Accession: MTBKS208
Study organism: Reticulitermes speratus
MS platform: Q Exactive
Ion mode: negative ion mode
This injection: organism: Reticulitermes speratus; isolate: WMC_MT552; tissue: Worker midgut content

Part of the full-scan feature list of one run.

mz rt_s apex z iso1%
243.8800 383 1.4e4 - -
423.8355 384 2.1e4 - -
237.9300 384 1.7e4 - -
509.7963 384 1.6e4 - -
362.8645 386 1.6e4 - -
521.2131 386 1.6e4 - -
317.9652 386 1.6e4 - -
325.8618 386 1.6e4 - -
306.9089 386 1.5e4 - -
445.8313 388 2.3e4 - -
225.9598 388 1.8e4 - -
449.8640 388 1.7e4 - -
281.9500 388 1.6e4 - -
361.8897 390 2.8e4 - -
307.8903 390 2.0e4 - -
296.9476 390 1.9e4 - -
418.8449 390 1.9e4 - -
556.7927 392 2.1e4 - -
492.8548 392 1.7e4 - -
345.8930 392 1.4e4 - -
465.8191 394 2.2e4 - -
380.8995 394 2.2e4 - -
386.8818 394 1.7e4 - -
381.8584 394 1.6e4 - -
408.8438 394 1.5e4 - -
348.8907 394 1.5e4 - -
520.7770 394 1.5e4 - -
452.8437 394 1.5e4 - -
321.9208 394 1.4e4 - -
286.9088 394 1.4e4 - -
340.8543 396 3.5e4 - -
453.7864 396 2.9e4 - -
452.7888 396 1.9e4 - -
456.7878 396 1.7e4 - -
402.9384 396 1.6e4 - -
343.1243 396 1.5e4 - -
365.1400 398 3.9e4 - -
236.9293 398 3.2e4 - -
411.8389 398 3.0e4 - -
470.8140 398 2.4e4 - -
431.8786 398 2.1e4 - -
273.8815 398 1.9e4 - -
279.8567 398 1.6e4 - -
348.8696 398 1.5e4 - -
387.8930 400 2.2e4 - -
463.8155 400 1.9e4 - -
277.8766 400 1.4e4 - -
462.8791 402 2.4e4 - -
299.8820 402 1.9e4 - -
226.9611 403 2.6e4 - -
348.9280 403 2.2e4 - -
493.8202 403 1.7e4 - -
292.9580 403 1.4e4 - -
398.8376 405 2.3e4 - -
264.8822 405 1.8e4 - -
412.8650 405 1.6e4 - -
542.8211 405 1.5e4 - -
252.9161 405 1.4e4 - -
289.9363 407 2.4e4 - -
296.9975 407 2.3e4 - -
283.9291 407 2.1e4 - -
337.9522 407 1.6e4 - -
467.8182 409 2.1e4 - -
387.8332 409 1.7e4 - -
457.7835 409 1.6e4 - -
317.9655 409 1.4e4 - -
268.9724 411 2.7e4 - -
389.9083 411 1.7e4 - -
313.8715 411 1.5e4 - -
660.7098 413 2.4e4 - -
439.8140 413 2.2e4 - -
618.7653 413 1.9e4 - -
327.8869 413 1.5e4 - -
346.9944 415 2.9e4 - -
478.8494 415 2.4e4 - -
337.9163 415 2.3e4 - -
482.7902 415 2.2e4 - -
362.8647 415 1.8e4 - -
238.9966 415 1.6e4 - -
518.8311 416 3.1e4 - -
326.8298 416 3.0e4 - -
408.8229 416 2.9e4 - -
486.7873 416 2.8e4 - -
423.8357 416 2.5e4 - -
378.8444 416 1.5e4 - -
274.8900 416 1.4e4 - -
418.8602 416 1.4e4 - -
449.8631 418 1.5e4 - -
471.8331 420 2.3e4 - -
316.9476 420 2.1e4 - -
537.8181 420 1.7e4 - -
263.9557 420 1.5e4 - -
339.8574 420 1.5e4 - -
344.8765 421 1.9e4 - -
396.9093 421 1.8e4 - -
257.9131 421 1.7e4 - -
470.8132 421 1.6e4 - -
521.2132 423 2.1e4 - -
260.9831 423 2.0e4 - -
237.9301 423 1.9e4 - -
